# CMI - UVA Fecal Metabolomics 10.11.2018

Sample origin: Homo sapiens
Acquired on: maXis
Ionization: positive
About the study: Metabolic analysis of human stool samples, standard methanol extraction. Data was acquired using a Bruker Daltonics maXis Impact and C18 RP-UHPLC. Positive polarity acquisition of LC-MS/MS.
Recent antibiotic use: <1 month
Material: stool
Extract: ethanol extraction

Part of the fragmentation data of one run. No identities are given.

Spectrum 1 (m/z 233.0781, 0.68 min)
84.9605 | 100 / 113.9620 | 18 / 125.9865 | 24 / 143.9932 | 19 / 144.9542 | 19 / 163.0271 | 47 / 190.9655 | 31 / 193.0005 | 27 / 216.9696 | 20 / 233.0774 | 83

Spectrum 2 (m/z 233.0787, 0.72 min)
84.9599 | 57 / 105.0343 | 12 / 117.9309 | 13 / 160.9908 | 20 / 165.0522 | 18 / 177.0442 | 16 / 188.1258 | 15 / 190.9637 | 13 / 201.9240 | 12 / 233.0796 | 100

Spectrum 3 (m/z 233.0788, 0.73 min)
84.9586 | 25 / 116.9616 | 11 / 144.0001 | 13 / 162.9675 | 17 / 171.9971 | 12 / 174.0801 | 13 / 186.9885 | 17 / 206.9794 | 10 / 208.9751 | 12 / 233.0785 | 100

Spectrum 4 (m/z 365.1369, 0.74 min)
102.9700 | 10 / 105.0366 | 11 / 125.9994 | 13 / 140.9167 | 10 / 181.0541 | 9 / 190.9445 | 11 / 271.0981 | 10 / 285.0652 | 10 / 293.1254 | 10 / 365.1402 | 100

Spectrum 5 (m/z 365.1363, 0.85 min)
84.0461 | 5 / 105.0306 | 4 / 113.0398 | 5 / 160.9955 | 5 / 201.0017 | 4 / 243.1017 | 7 / 268.0139 | 4 / 323.0808 | 4 / 363.0840 | 6 / 365.1401 | 100

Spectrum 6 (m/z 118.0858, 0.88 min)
90.9442 | 4 / 99.0458 | 4 / 118.0862 | 100

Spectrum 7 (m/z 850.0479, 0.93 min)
175.9890 | 11 / 225.9323 | 9 / 227.9272 | 25 / 245.9353 | 15 / 248.9204 | 12 / 359.9485 | 10 / 655.9826 | 12 / 675.9692 | 20 / 807.9961 | 100 / 809.0073 | 18

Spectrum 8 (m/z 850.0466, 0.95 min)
227.9232 | 10 / 234.9663 | 5 / 245.9356 | 10 / 246.9221 | 5 / 248.9178 | 5 / 299.9327 | 6 / 635.9772 | 5 / 675.9812 | 11 / 808.0024 | 100 / 808.9969 | 17

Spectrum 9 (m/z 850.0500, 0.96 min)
227.9245 | 14 / 245.9370 | 13 / 247.9355 | 6 / 299.9250 | 10 / 523.9456 | 8 / 543.9526 | 6 / 655.9651 | 10 / 675.9839 | 15 / 807.9992 | 100 / 809.0084 | 28

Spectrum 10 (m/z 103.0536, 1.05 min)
77.0398 | 11 / 84.9587 | 41 / 85.0295 | 10 / 88.0212 | 12 / 99.0223 | 12 / 100.9907 | 17 / 103.0526 | 100

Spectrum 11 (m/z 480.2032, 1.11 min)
104.0576 | 9 / 120.0815 | 100 / 121.0819 | 16 / 166.0869 | 88 / 167.0909 | 15 / 168.0897 | 10 / 299.1080 | 7 / 312.9457 | 7 / 354.0677 | 8 / 372.0240 | 9

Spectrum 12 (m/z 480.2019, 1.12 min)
77.0385 | 7 / 103.0524 | 9 / 120.0799 | 82 / 121.0835 | 12 / 166.0867 | 100 / 167.0908 | 25 / 239.0603 | 7 / 332.9429 | 7 / 355.0958 | 7 / 430.9443 | 7

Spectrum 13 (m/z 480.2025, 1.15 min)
120.0803 | 100 / 131.0507 | 7 / 149.0602 | 11 / 164.1605 | 5 / 166.0877 | 78 / 167.0931 | 8 / 196.0675 | 6 / 226.9861 | 7 / 257.0801 | 5 / 272.0671 | 5

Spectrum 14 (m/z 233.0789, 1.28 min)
84.9193 | 19 / 84.9599 | 100 / 125.9860 | 41 / 162.0055 | 16 / 162.9679 | 17 / 163.0219 | 18 / 174.9932 | 16 / 209.0642 | 27 / 210.9991 | 21 / 230.0071 | 22

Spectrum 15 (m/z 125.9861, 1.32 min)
82.0629 | 13 / 84.9595 | 100 / 85.0276 | 10 / 89.9382 | 11 / 102.9671 | 8 / 107.9539 | 10 / 108.0439 | 13 / 108.9159 | 10 / 109.0657 | 11 / 120.9800 | 10

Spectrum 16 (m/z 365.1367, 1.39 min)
86.0973 | 5 / 124.9918 | 9 / 155.0020 | 8 / 160.9934 | 5 / 174.8988 | 6 / 184.9192 | 7 / 213.0401 | 5 / 223.0544 | 6 / 300.1777 | 5 / 365.1372 | 100

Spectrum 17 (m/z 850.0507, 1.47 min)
227.9243 | 13 / 245.9379 | 19 / 328.9833 | 9 / 356.9525 | 9 / 469.9728 | 9 / 675.9817 | 10 / 807.9043 | 10 / 808.0006 | 100 / 808.9999 | 25 / 850.0389 | 17

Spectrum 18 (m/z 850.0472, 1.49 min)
149.9510 | 10 / 212.9141 | 6 / 245.9425 | 6 / 250.9099 | 6 / 583.9633 | 5 / 675.9789 | 10 / 676.9798 | 8 / 808.0052 | 100 / 809.0002 | 14 / 850.0413 | 16

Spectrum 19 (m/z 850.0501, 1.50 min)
212.9179 | 15 / 227.9274 | 23 / 245.9372 | 12 / 359.9429 | 15 / 655.9686 | 12 / 675.9741 | 17 / 695.9971 | 13 / 807.9971 | 100 / 808.9954 | 32 / 850.0593 | 13

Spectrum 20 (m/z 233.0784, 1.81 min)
84.9598 | 47 / 116.9596 | 29 / 118.9445 | 19 / 125.9844 | 31 / 128.9874 | 18 / 162.9670 | 32 / 163.0289 | 23 / 190.9702 | 18 / 205.0388 | 23 / 233.0817 | 100

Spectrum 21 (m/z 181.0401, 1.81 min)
84.9603 | 17 / 90.9482 | 15 / 97.9674 | 25 / 113.9431 | 16 / 113.9641 | 27 / 115.9763 | 19 / 131.9754 | 28 / 141.9584 | 80 / 159.9692 | 100 / 163.0317 | 18

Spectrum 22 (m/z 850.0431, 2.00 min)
175.9865 | 10 / 227.9252 | 8 / 245.9380 | 5 / 543.9485 | 6 / 563.9609 | 9 / 655.9724 | 7 / 675.9856 | 8 / 808.0059 | 100 / 809.0071 | 20 / 850.0456 | 15

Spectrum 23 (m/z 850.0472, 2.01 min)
167.9398 | 9 / 226.9163 | 11 / 227.9275 | 13 / 228.9075 | 9 / 245.9381 | 15 / 411.9457 | 11 / 675.9666 | 12 / 675.9991 | 11 / 808.0007 | 100 / 850.0433 | 16

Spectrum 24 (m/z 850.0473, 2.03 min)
183.9553 | 6 / 245.9371 | 7 / 248.9178 | 5 / 299.9276 | 5 / 320.9557 | 5 / 543.9638 | 6 / 675.9837 | 9 / 808.0026 | 100 / 809.0019 | 22 / 850.0526 | 12

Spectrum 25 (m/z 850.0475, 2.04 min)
228.9083 | 7 / 245.9379 | 17 / 319.9319 | 10 / 339.9382 | 6 / 431.9493 | 7 / 563.9860 | 8 / 676.9849 | 10 / 808.0028 | 100 / 809.0031 | 20 / 850.0601 | 8

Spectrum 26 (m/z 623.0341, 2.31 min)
227.9228 | 46 / 228.9087 | 44 / 245.9366 | 39 / 247.9323 | 35 / 269.9403 | 34 / 393.9679 | 33 / 413.9688 | 33 / 475.9980 | 63 / 477.9904 | 44 / 623.0302 | 100

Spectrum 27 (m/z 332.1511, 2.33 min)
105.0340 | 19 / 106.0380 | 2 / 131.0019 | 2 / 142.0705 | 2 / 149.0596 | 100 / 150.0631 | 14 / 265.0955 | 2 / 275.0232 | 2 / 281.1837 | 2 / 306.0550 | 1

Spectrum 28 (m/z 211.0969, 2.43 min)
77.0380 | 40 / 84.9598 | 12 / 105.0331 | 67 / 118.9272 | 16 / 138.1257 | 12 / 144.9570 | 10 / 147.0186 | 22 / 149.0587 | 100 / 152.1049 | 10 / 204.0581 | 12

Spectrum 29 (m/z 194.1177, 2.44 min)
117.0939 | 11 / 135.0467 | 21 / 140.9591 | 8 / 144.0461 | 11 / 157.0316 | 11 / 166.9790 | 10 / 170.9733 | 8 / 174.9978 | 9 / 183.0177 | 16 / 194.1203 | 100

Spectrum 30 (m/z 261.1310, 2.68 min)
82.0656 | 13 / 86.0955 | 14 / 87.0426 | 12 / 127.0712 | 9 / 127.1110 | 9 / 139.0745 | 8 / 146.0966 | 8 / 196.1360 | 8 / 242.1755 | 16 / 261.1311 | 100

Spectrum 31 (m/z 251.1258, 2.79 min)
84.0815 | 5 / 98.9757 | 5 / 135.0793 | 4 / 169.1150 | 4 / 177.0026 | 3 / 193.0868 | 4 / 215.1215 | 6 / 216.1353 | 5 / 234.1502 | 5 / 251.1254 | 100

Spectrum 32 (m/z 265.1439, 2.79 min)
91.0549 | 27 / 111.0436 | 43 / 115.0523 | 35 / 119.0855 | 44 / 145.0994 | 41 / 147.0806 | 42 / 159.0798 | 38 / 173.0606 | 48 / 193.0880 | 39 / 265.1413 | 100

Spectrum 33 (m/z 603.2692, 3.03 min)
153.0225 | 11 / 171.0332 | 9 / 209.0490 | 23 / 227.0596 | 49 / 245.0700 | 62 / 246.0743 | 6 / 263.0803 | 41 / 415.1649 | 100 / 416.1686 | 18 / 433.1754 | 6

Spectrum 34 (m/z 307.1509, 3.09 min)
110.0374 | 4 / 123.1154 | 4 / 126.0967 | 4 / 134.0981 | 4 / 143.0734 | 4 / 164.1108 | 5 / 276.1566 | 5 / 288.1935 | 5 / 305.1381 | 9 / 307.1511 | 100

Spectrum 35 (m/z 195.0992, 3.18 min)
81.0683 | 10 / 91.0544 | 11 / 106.0364 | 12 / 132.0476 | 11 / 135.1171 | 16 / 137.0760 | 10 / 142.0445 | 10 / 167.1115 | 11 / 188.0770 | 12 / 195.0984 | 100

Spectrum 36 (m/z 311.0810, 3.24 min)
92.0488 | 14 / 108.0435 | 19 / 156.0111 | 26 / 156.0766 | 41 / 218.0227 | 6 / 245.1044 | 8 / 291.2104 | 5 / 309.1651 | 9 / 309.2266 | 6 / 311.0824 | 100

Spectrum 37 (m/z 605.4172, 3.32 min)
86.0955 | 2 / 128.1075 | 2 / 133.0823 | 2 / 215.1275 | 2 / 442.2935 | 6 / 460.3035 | 8 / 461.3185 | 2 / 478.3163 | 7 / 479.3211 | 3 / 605.4159 | 100

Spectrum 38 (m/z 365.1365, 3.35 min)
79.0538 | 15 / 84.0793 | 15 / 119.0859 | 18 / 148.1137 | 16 / 168.0802 | 14 / 234.1077 | 11 / 249.1477 | 28 / 346.2108 | 12 / 363.2105 | 14 / 365.1362 | 100

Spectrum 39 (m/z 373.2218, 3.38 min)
105.0320 | 45 / 107.0844 | 63 / 111.0809 | 43 / 145.1006 | 41 / 149.0611 | 48 / 189.1160 | 42 / 335.2339 | 47 / 353.2386 | 57 / 371.2625 | 49 / 373.2170 | 100

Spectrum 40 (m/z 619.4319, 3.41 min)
212.9169 | 3 / 245.9389 | 3 / 262.1817 | 3 / 267.9463 | 3 / 291.9420 | 3 / 460.3083 | 6 / 478.3148 | 8 / 492.3354 | 2 / 617.4160 | 4 / 619.4331 | 100

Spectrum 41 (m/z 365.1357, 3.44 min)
89.0578 | 8 / 97.0653 | 7 / 107.0846 | 7 / 119.0817 | 7 / 125.0961 | 7 / 165.0916 | 7 / 291.1528 | 7 / 301.2343 | 7 / 363.1817 | 16 / 365.1398 | 100

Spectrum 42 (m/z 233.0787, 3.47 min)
97.0626 | 12 / 116.0539 | 12 / 118.0691 | 16 / 137.0252 | 11 / 144.0701 | 11 / 189.0468 | 12 / 209.0935 | 12 / 210.1027 | 15 / 212.0983 | 11 / 233.0801 | 100

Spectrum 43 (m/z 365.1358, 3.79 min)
120.0692 | 6 / 127.0781 | 9 / 189.0978 | 6 / 244.1023 | 8 / 254.1768 | 7 / 303.1040 | 6 / 347.2180 | 9 / 348.2128 | 6 / 363.1826 | 13 / 365.1377 | 100

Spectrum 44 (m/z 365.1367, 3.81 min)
109.1004 | 13 / 120.9962 | 11 / 135.1144 | 9 / 149.0562 | 13 / 155.1066 | 10 / 167.0727 | 13 / 197.0999 | 10 / 198.0733 | 9 / 363.1958 | 15 / 365.1398 | 100

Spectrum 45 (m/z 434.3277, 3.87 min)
86.0967 | 20 / 162.1277 | 21 / 175.0918 | 19 / 211.0625 | 18 / 233.1586 | 20 / 333.2008 | 20 / 399.0804 | 18 / 399.2392 | 30 / 416.3162 | 38 / 434.3307 | 100

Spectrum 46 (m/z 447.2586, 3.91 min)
105.0326 | 16 / 149.0241 | 25 / 149.0592 | 100 / 150.0635 | 13 / 193.0841 | 18 / 241.1472 | 13 / 245.1389 | 23 / 259.1521 | 19 / 281.2184 | 12 / 429.2488 | 12

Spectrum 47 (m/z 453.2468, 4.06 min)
87.1049 | 6 / 93.0679 | 7 / 150.1259 | 5 / 175.1531 | 6 / 213.0414 | 5 / 227.1248 | 16 / 245.1166 | 8 / 415.3069 | 8 / 451.3563 | 12 / 453.2469 | 100

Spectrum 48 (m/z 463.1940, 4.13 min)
91.0543 | 7 / 125.0626 | 6 / 125.0989 | 6 / 197.1310 | 6 / 227.1302 | 8 / 255.1602 | 12 / 276.1955 | 9 / 295.2424 | 13 / 383.1817 | 8 / 463.1935 | 100

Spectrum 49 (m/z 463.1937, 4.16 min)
107.0500 | 7 / 145.1055 | 7 / 149.0612 | 9 / 155.1132 | 11 / 359.2110 | 9 / 443.2623 | 7 / 444.2814 | 8 / 461.2426 | 9 / 461.3445 | 7 / 463.1935 | 100

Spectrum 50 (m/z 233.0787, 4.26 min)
77.0138 | 15 / 84.9587 | 15 / 91.0559 | 14 / 93.0681 | 20 / 99.0791 | 16 / 105.0323 | 22 / 154.0069 | 17 / 157.0931 | 15 / 160.0737 | 17 / 233.0762 | 100

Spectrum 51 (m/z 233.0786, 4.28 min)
77.0364 | 17 / 97.0679 | 21 / 105.0331 | 34 / 121.0646 | 31 / 148.0546 | 17 / 158.0428 | 17 / 181.0314 | 15 / 222.1201 | 15 / 226.9019 | 22 / 233.0811 | 100

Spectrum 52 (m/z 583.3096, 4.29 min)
81.0685 | 26 / 123.0805 | 12 / 131.0855 | 12 / 135.1183 | 15 / 291.0771 | 12 / 415.2351 | 13 / 580.3656 | 16 / 581.2791 | 18 / 581.3363 | 16 / 583.3122 | 100

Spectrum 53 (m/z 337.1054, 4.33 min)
137.0627 | 2 / 163.0789 | 3 / 176.0702 | 3 / 181.0489 | 2 / 191.1443 | 2 / 205.0812 | 2 / 222.0781 | 3 / 290.1784 | 2 / 335.2231 | 12 / 337.1062 | 100

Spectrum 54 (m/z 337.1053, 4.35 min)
93.0684 | 3 / 105.0337 | 4 / 130.0644 | 3 / 167.1075 | 3 / 172.0662 | 2 / 176.0698 | 6 / 204.1876 | 3 / 275.2342 | 2 / 335.2200 | 11 / 337.1063 | 100

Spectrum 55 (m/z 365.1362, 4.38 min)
95.0873 | 14 / 105.0340 | 13 / 148.1096 | 10 / 172.0732 | 9 / 195.0458 | 11 / 201.0895 | 9 / 243.1073 | 10 / 283.0679 | 10 / 363.2126 | 15 / 365.1398 | 100

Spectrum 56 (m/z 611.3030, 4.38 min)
93.0684 | 8 / 123.0772 | 11 / 133.0954 | 10 / 154.0929 | 9 / 237.2066 | 8 / 273.1602 | 10 / 288.9930 | 8 / 609.3294 | 14 / 609.3979 | 12 / 611.3030 | 100

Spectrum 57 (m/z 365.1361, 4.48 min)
86.0954 | 7 / 152.9946 | 11 / 153.1203 | 6 / 180.9916 | 39 / 188.1456 | 6 / 199.0007 | 8 / 255.0620 | 8 / 264.2042 | 8 / 363.2123 | 7 / 365.1398 | 100

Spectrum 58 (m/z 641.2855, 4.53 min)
125.0951 | 13 / 171.1019 | 15 / 209.0480 | 25 / 227.0589 | 44 / 227.1288 | 51 / 245.0692 | 52 / 263.0802 | 40 / 301.0932 | 12 / 453.1833 | 18 / 641.2865 | 100

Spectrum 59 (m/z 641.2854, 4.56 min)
107.0864 | 21 / 153.0221 | 19 / 209.0472 | 28 / 227.0592 | 45 / 227.1297 | 58 / 245.0689 | 44 / 263.0806 | 32 / 301.0919 | 16 / 453.1786 | 18 / 641.2839 | 100

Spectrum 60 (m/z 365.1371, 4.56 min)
95.0849 | 12 / 123.0390 | 8 / 245.0516 | 11 / 246.1765 | 10 / 261.0616 | 8 / 281.1029 | 7 / 338.2619 | 8 / 347.2644 | 10 / 363.2461 | 9 / 365.1380 | 100
